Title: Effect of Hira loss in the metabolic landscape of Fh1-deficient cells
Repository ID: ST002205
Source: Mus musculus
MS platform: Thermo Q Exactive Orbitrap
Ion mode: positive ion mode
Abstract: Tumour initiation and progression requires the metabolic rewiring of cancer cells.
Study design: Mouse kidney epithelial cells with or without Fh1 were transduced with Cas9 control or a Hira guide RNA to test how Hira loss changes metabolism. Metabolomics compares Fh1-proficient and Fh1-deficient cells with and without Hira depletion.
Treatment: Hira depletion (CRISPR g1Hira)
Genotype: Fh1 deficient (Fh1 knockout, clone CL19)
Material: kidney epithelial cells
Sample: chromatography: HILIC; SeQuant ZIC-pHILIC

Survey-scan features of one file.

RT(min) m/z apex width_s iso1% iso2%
1.40 376.190 8.9e5 15 - -
1.40 692.522 7.5e5 16 - -
1.40 417.357 7.5e5 13 - -
1.40 84.620 7.1e5 17 - -
1.40 328.211 6.2e5 8 - -
1.40 650.438 5.8e5 13 - -
1.40 738.446 5.5e5 12 - -
1.40 422.383 5.2e5 9 - -
1.40 753.525 4.7e5 10 - -
1.40 430.280 4.6e5 9 - -
1.40 758.639 4.6e5 12 - -
1.40 394.352 4.6e5 8 - -
1.40 370.331 3.5e5 12 - -
1.40 738.540 3.5e5 10 - -
1.40 183.387 3.4e5 10 - -
1.40 419.373 3.3e5 9 - -
1.40 363.310 3.2e5 6 - -
1.40 79.840 2.8e5 9 - -
1.42 436.399 1.4e6 16 29 -
1.42 323.185 1.4e6 12 - -
1.42 219.173 1.2e6 13 - -
1.42 540.330 1.1e6 13 60 -
1.42 343.169 1.0e6 19 - -
1.42 259.169 9.1e5 12 - -
1.42 689.558 8.7e5 13 - -
1.42 716.434 8.1e5 12 80 -
1.42 277.180 8.0e5 13 - -
1.42 399.247 5.9e5 13 - -
1.42 736.571 5.0e5 14 - -
1.42 721.554 4.5e5 13 - -
1.42 446.275 4.5e5 5 - -
1.42 443.272 4.4e5 7 - -
1.42 335.164 3.4e5 12 - -
1.44 675.542 1.6e6 14 41 -
1.44 440.281 1.4e6 12 - -
1.44 562.343 1.4e6 13 61 -
1.44 650.396 1.2e6 14 - -
1.44 518.258 1.0e6 10 - -
1.44 81.392 9.1e5 9 - -
1.44 370.295 9.0e5 16 - -
1.44 530.288 6.0e5 8 - -
1.44 243.183 5.6e5 12 - -
1.44 272.185 5.5e5 7 - -
1.44 800.614 4.3e5 20 - -
1.44 429.249 4.2e5 9 - -
1.44 103.570 4.0e5 8 - -
1.44 235.190 3.9e5 5 - -
1.46 584.356 1.7e6 12 53 -
1.46 628.382 1.6e6 13 62 -
1.46 518.317 1.3e6 9 35 -
1.46 736.431 1.1e6 8 - -
1.46 395.242 9.8e5 12 - -
1.46 235.154 8.3e5 8 - -
1.46 694.421 7.8e5 13 - -
1.46 419.239 6.1e5 10 - -
1.46 496.304 6.1e5 9 - -
1.46 780.458 6.0e5 7 - -
1.46 691.544 5.9e5 15 - -
1.46 255.159 5.4e5 6 - -
1.46 773.623 5.4e5 17 - -
1.46 249.185 5.3e5 9 - -
1.46 163.111 5.2e5 9 - -
1.46 608.386 5.2e5 10 - -
1.46 550.350 4.5e5 10 - -
1.46 439.285 4.3e5 8 - -
1.46 344.172 4.0e5 16 - -
1.46 209.096 3.8e5 12 - -
1.46 474.290 3.6e5 6 - -
1.46 546.354 3.3e5 7 - -
1.46 664.527 3.0e5 9 - -
1.46 78.174 2.7e5 9 - -
1.48 648.379 2.3e6 8 34 -
1.48 789.615 1.5e6 17 24 -
1.48 692.405 1.4e6 8 47 -
1.48 406.352 1.4e6 14 - -
1.48 155.047 1.0e6 7 - -
1.48 520.333 9.0e5 7 - -
1.48 428.300 8.9e5 12 - -
1.48 564.359 8.5e5 7 - -
1.48 692.557 8.1e5 15 - -
1.48 98.984 7.8e5 10 - -
1.48 140.011 6.4e5 12 - -
1.48 377.233 5.1e5 6 - -
1.48 286.201 4.0e5 12 - -
1.48 454.292 3.9e5 7 - -
1.48 568.339 3.7e5 7 - -
1.48 452.277 3.5e5 7 - -
1.48 344.315 2.9e5 9 - -
1.49 163.075 1.8e6 9 - -
1.49 239.128 1.8e6 9 - -
1.49 398.326 1.2e6 8 - -
1.49 480.344 1.2e6 9 - -
1.49 224.185 1.1e6 7 - -
1.49 438.297 1.0e6 8 - -
1.49 288.253 8.8e5 9 - -
1.49 426.357 8.3e5 7 - -
1.49 421.259 6.3e5 9 - -
1.49 510.355 4.6e5 7 - -
1.49 544.339 4.5e5 8 - -
1.49 550.386 4.4e5 9 - -
1.49 225.148 4.3e5 8 - -
1.49 101.060 4.1e5 10 - -
1.49 464.313 3.6e5 5 - -
1.49 441.284 3.4e5 10 - -
1.51 192.138 2.0e6 7 - -
1.51 432.280 1.9e6 6 - -
1.51 400.342 1.7e6 8 24 -
1.51 476.306 1.3e6 8 - -
1.51 371.326 8.8e5 6 - -
1.51 158.154 8.3e5 8 - -
1.51 508.376 7.7e5 10 - -
1.51 482.324 6.3e5 7 - -
1.51 325.158 5.4e5 15 - -
1.51 167.107 4.7e5 8 - -
1.51 193.101 4.2e5 15 - -
1.51 343.132 4.1e5 13 - -
1.51 188.958 3.4e5 9 - -
1.51 537.165 3.2e5 14 - -
1.53 388.253 2.3e6 6 - -
1.53 329.153 2.3e6 16 - -
1.53 472.275 2.2e6 6 19 -
1.53 482.360 2.1e6 7 26 -
1.53 372.310 1.4e6 7 - -
1.53 163.133 1.3e6 17 - -
1.53 153.091 1.0e6 6 - -
1.53 468.308 9.8e5 8 - -
1.53 171.102 9.7e5 8 - -
1.53 272.258 6.9e5 10 - -
1.53 466.329 4.6e5 12 - -
1.53 117.070 4.4e5 15 - -
1.53 434.338 4.3e5 6 - -
1.53 211.133 3.7e5 7 - -
1.53 230.139 3.4e5 6 - -
1.53 334.295 3.1e5 7 - -
1.55 245.186 2.2e6 6 - -
1.55 179.128 1.8e6 5 - -
1.55 257.149 1.6e6 12 - -
1.55 428.249 1.6e6 5 - -
1.55 384.222 1.1e6 7 - -
1.55 344.279 9.1e5 5 - -
1.55 145.133 7.0e5 5 - -
1.55 117.091 4.9e5 6 - -
1.55 285.181 3.8e5 6 - -
1.55 315.137 3.0e5 16 - -
1.55 86.096 2.4e5 6 - -
1.57 165.113 2.0e6 6 - -
1.57 506.205 1.8e6 6 - -
1.57 380.173 1.5e6 6 - -
1.57 345.184 1.2e6 18 35 -
1.57 290.268 1.1e6 15 - -
1.57 313.175 1.0e6 7 - -
1.57 183.101 9.5e5 7 - -
1.57 210.170 9.4e5 7 - -
1.57 288.144 8.3e5 5 - -
1.57 188.128 7.6e5 7 - -
1.57 146.117 7.5e5 5 - -
1.57 226.107 6.9e5 9 - -
1.57 231.124 6.5e5 9 - -
1.57 262.143 6.4e5 18 - -
1.57 232.118 6.2e5 10 - -
1.57 244.118 6.1e5 9 - -
1.57 180.102 6.0e5 9 - -
1.57 118.065 4.8e5 15 - -
1.57 224.128 4.7e5 6 - -
1.57 198.112 4.7e5 8 - -
1.57 186.112 4.3e5 15 - -
1.57 213.112 3.5e5 16 - -
1.57 144.085 2.9e5 7 - -
1.57 216.123 2.8e5 14 - -
1.59 422.183 2.3e6 5 - -
1.59 203.139 1.9e6 5 - -
1.59 228.123 1.9e6 5 - -
1.59 184.090 1.4e6 6 - -
1.59 163.061 1.2e6 3 - -
1.59 225.134 1.1e6 5 - -
1.59 145.032 1.0e6 3 - -
1.59 164.054 9.8e5 3 - -
1.59 158.081 9.4e5 8 - -
1.59 260.160 7.9e5 5 - -
1.59 410.183 6.6e5 6 - -
1.59 246.133 6.5e5 9 - -
1.59 280.121 6.4e5 9 - -
1.59 217.107 4.8e5 12 - -
1.59 193.133 4.5e5 12 - -
1.59 218.102 4.3e5 7 - -
1.59 144.065 4.1e5 7 - -
1.59 210.112 3.5e5 9 - -
1.61 189.123 1.5e6 7 - -
1.61 246.170 1.4e6 9 - -
1.61 187.107 1.3e6 28 - -
1.61 578.273 8.2e5 17 - -
1.61 215.139 7.6e5 13 - -
1.61 167.086 7.1e5 6 - -
1.61 172.097 4.6e5 18 - -
1.61 326.160 4.6e5 14 - -
1.61 469.703 3.8e5 8 - -
1.61 178.122 3.7e5 16 - -
1.61 281.149 3.6e5 10 - -
1.61 156.138 3.6e5 7 - -
1.61 242.118 2.6e5 7 - -
1.63 330.156 7.0e5 21 - -
1.63 219.133 6.4e5 8 - -
1.63 212.111 6.4e5 9 - -
1.63 524.215 5.5e5 7 - -
1.63 299.159 3.4e5 8 - -
1.63 132.102 3.0e5 21 - -
1.63 659.287 2.9e5 3 - -
1.63 624.311 2.6e5 6 - -
1.63 539.226 2.6e5 7 - -
1.65 213.094 1.9e6 28 - -
1.65 311.179 1.4e6 18 28 -
1.65 151.096 1.4e6 13 - -
1.65 385.196 7.9e5 12 - -
1.65 532.720 5.0e5 10 - -
1.65 184.097 4.8e5 15 - -
1.65 129.066 4.7e5 20 - -
1.65 232.061 4.1e5 5 - -
1.65 154.086 3.8e5 6 - -
1.65 168.113 3.6e5 7 - -
1.65 136.087 3.5e5 8 - -
1.65 266.139 2.7e5 8 - -
1.65 212.127 2.3e5 8 - -
1.65 122.096 2.3e5 9 - -
1.65 391.189 2.1e5 8 - -
1.67 148.042 1.1e6 9 - -
1.67 313.142 6.5e5 6 - -
1.67 205.037 5.7e5 9 - -
1.67 271.074 5.3e5 8 - -
1.67 255.137 5.1e5 9 - -
1.67 291.101 4.9e5 15 - -
1.67 215.102 4.7e5 25 - -
1.67 176.037 3.6e5 10 - -
1.67 126.091 3.3e5 7 - -
1.67 246.145 2.7e5 8 - -
1.69 202.107 8.9e5 10 - -
1.69 453.187 8.8e5 10 - -
1.69 302.305 3.8e5 17 - -
1.69 298.273 3.2e5 9 - -
1.69 168.123 3.1e5 8 - -
1.69 282.279 3.0e5 45 - -
1.69 221.115 2.8e5 6 - -
1.69 301.293 2.7e5 9 - -
1.69 200.173 2.7e5 7 - -
1.69 188.958 2.2e5 10 - -
1.71 231.133 8.1e5 25 - -
1.71 146.027 6.3e5 9 - -
1.71 447.691 4.3e5 13 - -
1.71 193.095 3.5e5 14 - -
1.71 405.172 3.2e5 19 - -
1.71 324.091 2.7e5 6 - -
1.71 90.055 2.5e5 8 - -
1.71 579.276 2.3e5 13 - -
1.73 160.097 9.2e5 31 - -
1.73 157.097 6.6e5 29 - -
1.73 128.070 4.5e5 23 - -
1.73 168.069 4.3e5 25 - -
1.73 125.090 3.7e5 22 - -
1.73 317.170 3.3e5 8 - -
1.74 194.117 2.0e6 28 - -
1.74 382.200 1.4e6 19 19 -
1.74 355.063 1.4e6 10 20 -
1.74 300.289 1.3e6 25 - -
1.74 298.096 1.2e6 13 11 -
1.74 120.065 7.6e5 28 - -
1.74 222.122 3.7e5 9 - -
1.74 88.112 3.6e5 15 - -
1.74 175.108 2.6e5 10 - -
1.74 202.180 2.5e5 9 - -
1.74 288.225 2.4e5 9 - -
1.74 234.097 2.3e5 9 - -
1.74 748.610 2.1e5 10 - -
1.76 146.081 6.9e5 15 - -
1.76 129.138 5.1e5 22 - -
1.76 272.106 4.7e5 16 - -
1.78 141.113 7.1e5 27 - -
1.78 308.091 3.6e5 15 - -
1.78 96.064 2.5e5 20 - -
1.78 732.585 2.2e5 16 - -
1.78 509.184 2.1e5 13 - -
1.80 203.103 3.6e5 9 - -
1.80 161.092 3.3e5 35 - -
1.80 212.131 2.4e5 13 - -
1.80 216.094 2.2e5 16 - -
1.80 130.159 2.1e5 10 - -
1.80 736.572 2.0e5 17 - -
1.80 158.096 2.0e5 17 - -
1.82 86.060 1.0e6 28 - -
1.82 118.123 9.0e5 7 - -
1.82 195.088 7.3e5 30 - -
1.82 113.071 5.6e5 31 - -
1.82 196.080 5.2e5 24 - -
1.82 275.103 4.4e5 30 - -
1.82 511.377 3.9e5 27 - -
1.82 156.081 2.7e5 12 - -
1.82 357.252 2.7e5 15 - -
1.82 611.184 2.3e5 15 - -
1.82 176.092 2.2e5 17 - -
1.82 253.179 2.0e5 49 - -
1.84 250.051 1.7e6 32 9 11
1.84 212.081 1.4e6 25 - -
1.84 188.175 1.1e6 27 - -
1.84 213.123 7.2e5 31 - -
1.84 323.174 6.8e5 23 - -
1.84 157.170 6.6e5 42 - -
1.84 270.148 4.8e5 24 - -
1.84 130.123 4.8e5 42 - -
1.84 98.983 4.8e5 14 - -
1.84 139.050 4.6e5 24 - -
1.84 126.102 3.9e5 14 - -
1.84 171.076 3.3e5 6 - -
1.84 216.066 3.0e5 28 - -
1.84 109.076 3.0e5 30 - -
1.84 339.620 3.0e5 6 - -
1.84 128.082 2.3e5 7 - -
1.86 656.251 1.7e6 22 39 -
1.86 218.138 1.1e6 10 - -
1.86 212.078 6.7e5 24 - -
1.86 461.138 5.5e5 17 - -
1.86 215.070 5.0e5 23 - -
1.86 775.602 3.0e5 17 - -
1.86 396.216 2.9e5 21 - -
1.86 229.154 2.6e5 12 - -
1.86 312.158 2.6e5 6 - -
1.86 114.055 2.6e5 24 - -
1.86 132.065 2.5e5 16 - -
1.86 110.060 2.4e5 22 - -
1.86 201.087 2.1e5 15 - -
1.88 212.116 3.6e5 14 - -
1.88 815.633 2.4e5 14 - -
1.88 149.071 2.2e5 15 - -
1.90 262.165 4.8e5 16 - -
1.92 147.168 4.5e5 20 - -
1.92 158.165 2.0e5 10 - -
1.94 326.378 1.5e6 20 28 -
1.94 137.115 2.1e5 12 - -
1.96 102.128 1.0e6 38 - -
1.96 219.097 8.4e5 22 - -
1.96 141.066 5.3e5 19 - -
1.96 98.984 4.6e5 21 - -
1.96 84.508 3.4e5 6 - -
1.96 115.123 2.5e5 29 - -
1.96 427.154 2.2e5 8 - -
1.96 72.081 2.1e5 14 - -
1.96 130.050 2.1e5 8 - -
1.98 88.076 2.2e6 31 - -
1.98 100.112 7.4e5 43 - -
1.98 374.062 7.3e5 45 - -
1.98 447.159 4.8e5 19 - -
1.98 208.133 2.7e5 33 - -
1.98 550.708 2.5e5 17 - -
2.04 332.331 3.2e5 20 - -
2.04 174.992 2.4e5 34 - -
2.11 372.065 7.3e5 52 - -
2.11 98.983 4.0e5 12 - -
2.11 304.299 2.6e5 23 - -
2.13 212.087 8.1e5 9 - -
2.15 486.280 2.4e5 36 - -
2.17 376.059 2.0e5 35 - -
2.19 250.988 2.9e5 49 - -
2.19 167.093 2.2e5 15 - -
2.21 98.983 3.6e5 14 - -
2.27 298.274 2.4e5 22 - -
2.39 353.207 4.1e5 126 - -
2.39 218.211 4.0e5 13 - -
2.40 276.195 6.2e5 39 18 -
2.40 429.278 5.3e5 43 18 -
2.40 258.153 3.2e5 28 - -
2.42 286.201 4.6e5 78 - -
2.42 332.185 4.3e5 86 - -
2.42 237.169 2.2e5 48 - -
2.44 684.202 4.4e5 120 66 52
2.44 243.149 2.6e5 29 - -
2.44 228.196 2.5e5 41 - -
2.46 703.574 1.3e6 19 - -
2.46 130.086 8.8e5 11 - -
2.46 414.259 8.3e5 22 23 -
2.46 610.183 7.3e5 99 55 43
2.46 272.258 3.5e5 13 - -
2.46 701.558 3.4e5 18 - -
2.46 331.201 3.0e5 74 - -
2.46 358.233 2.5e5 16 - -
2.46 302.159 2.5e5 19 - -
2.46 675.542 2.2e5 11 - -
2.46 191.093 2.0e5 26 - -
2.48 428.275 2.1e6 29 - -
2.48 215.070 1.2e6 9 16 -
2.48 538.162 4.2e5 13 35 -
2.48 205.108 2.8e5 22 - -
2.48 251.175 2.3e5 18 - -
2.50 257.149 2.3e6 32 - -
2.50 207.124 1.5e6 99 12 -
2.50 285.180 7.7e5 30 20 -
2.50 195.123 7.4e5 20 - -
2.50 273.167 6.8e5 12 - -
2.50 271.165 3.8e5 47 - -
2.50 224.185 3.1e5 46 - -
2.50 229.141 2.4e5 11 - -
2.50 338.160 2.2e5 13 - -
2.50 191.128 2.0e5 56 - -
2.52 86.096 1.1e6 8 - -
